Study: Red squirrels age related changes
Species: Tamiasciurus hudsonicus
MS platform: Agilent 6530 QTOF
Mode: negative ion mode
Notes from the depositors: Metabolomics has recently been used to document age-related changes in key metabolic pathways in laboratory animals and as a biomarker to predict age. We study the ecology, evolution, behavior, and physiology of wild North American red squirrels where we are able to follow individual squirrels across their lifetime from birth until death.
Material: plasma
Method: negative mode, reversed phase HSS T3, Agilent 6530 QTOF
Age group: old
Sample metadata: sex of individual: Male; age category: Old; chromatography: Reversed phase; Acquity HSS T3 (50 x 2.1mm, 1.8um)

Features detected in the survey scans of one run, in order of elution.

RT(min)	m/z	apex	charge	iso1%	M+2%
22.74	734.421	7.4e3	1	64	-
22.74	967.634	7.3e3	1	95	82
22.74	476.187	5.0e3	1	48	-
22.74	894.584	4.7e3	-	-	-
22.74	299.258	3.5e3	-	-	-
22.74	548.297	3.5e3	1	35	-
22.74	714.399	3.0e3	-	-	-
22.74	956.689	2.8e3	1	65	-
22.74	283.248	2.6e3	-	-	-
22.74	626.326	2.2e3	-	-	-
22.74	806.532	2.0e3	-	-	-
22.74	793.494	1.7e3	-	-	-
22.74	649.519	1.2e4	-	-	-
22.74	690.396	7.9e3	1	67	-
22.74	403.157	6.9e3	1	37	-
22.74	452.330	3.3e3	-	-	-
22.74	724.402	3.1e3	1	58	-
22.74	407.316	2.7e3	-	-	-
22.74	749.561	2.5e3	-	-	-
22.74	697.441	2.3e3	-	-	-
22.74	938.585	1.9e3	1	59	-
22.75	920.647	1.1e4	1	78	34
22.75	919.633	1.0e4	-	-	-
22.75	326.243	8.2e3	-	-	-
22.75	870.583	7.5e3	1	53	21
22.75	361.193	7.4e3	-	-	-
22.75	673.443	5.2e3	-	-	-
22.75	861.551	5.2e3	-	-	-
22.75	852.609	4.9e3	1	54	-
22.75	422.133	3.9e3	-	-	-
22.75	467.345	3.7e3	-	-	-
22.75	401.290	3.6e3	-	-	-
22.75	491.337	3.5e3	1	39	-
22.75	886.557	2.9e3	-	-	-
22.75	427.339	2.8e3	-	-	-
22.75	907.672	2.6e3	1	67	-
22.75	439.207	2.5e3	-	-	-
22.75	463.334	2.3e3	-	-	-
22.75	545.385	2.2e3	-	-	-
22.75	495.352	1.9e3	-	-	-
22.75	684.423	1.9e3	-	-	-
22.76	459.296	7.4e3	1	22	-
22.76	466.167	7.1e3	1	34	16
22.76	379.270	6.3e3	-	-	-
22.76	440.078	5.3e3	-	-	-
22.76	442.073	4.4e3	-	-	-
22.76	436.125	3.9e3	-	-	-
22.76	179.055	3.8e3	-	-	-
22.76	663.401	3.7e3	1	64	-
22.76	640.404	3.5e3	-	-	-
22.76	424.154	3.3e3	-	-	-
22.76	877.658	3.2e3	1	77	-
22.76	456.141	3.1e3	1	42	-
22.76	153.868	3.0e3	-	-	-
22.76	425.329	2.9e3	-	-	-
22.76	117.928	2.5e3	-	-	-
22.76	682.391	2.3e3	-	-	-
22.76	377.163	2.3e3	-	-	-
22.76	477.325	2.2e3	-	-	-
22.76	155.865	1.9e3	-	-	-
22.76	541.362	1.8e3	-	-	-
22.76	934.632	1.8e3	1	77	-
22.76	990.686	1.8e3	1	72	-
22.76	479.339	1.8e3	-	-	-
22.76	976.691	1.8e3	1	61	72
22.76	680.384	1.7e3	-	-	-
22.77	415.208	1.1e4	1	20	-
22.77	443.316	7.8e3	1	39	-
22.77	661.400	7.0e3	-	-	-
22.77	700.401	6.6e3	1	65	29
22.77	883.676	6.6e3	-	-	-
22.77	662.390	4.4e3	-	-	-
22.77	658.392	4.4e3	-	-	-
22.77	442.157	3.9e3	1	35	48
22.77	659.398	3.6e3	1	36	-
22.77	639.423	2.8e3	-	-	-
22.77	951.663	2.4e3	1	79	-
22.77	586.356	2.2e3	-	-	-
22.77	460.297	2.1e3	-	-	-
22.77	676.394	1.8e3	-	-	-
22.77	423.230	1.7e3	-	-	-
22.78	694.429	3.6e3	1	62	-
22.78	405.177	3.4e3	-	-	-
22.78	717.435	2.9e3	-	-	-
22.78	433.171	2.3e3	-	-	-
22.78	676.403	1.7e3	-	-	-
22.79	708.440	3.2e3	1	64	-
22.79	409.188	3.0e3	-	-	-
22.79	394.182	2.1e3	-	-	-
22.79	652.367	1.8e3	-	-	-
22.79	601.446	3.8e3	1	45	-
22.80	483.194	2.0e3	-	-	-
22.80	419.134	1.9e3	-	-	-
22.81	427.164	6.5e3	-	-	-
22.81	267.233	6.3e3	1	19	-
22.81	408.162	3.3e3	-	-	-
22.81	417.136	3.0e3	-	-	-
22.81	829.648	2.5e3	-	-	-
22.81	540.332	2.0e3	-	-	-
22.82	421.332	8.3e3	1	24	-
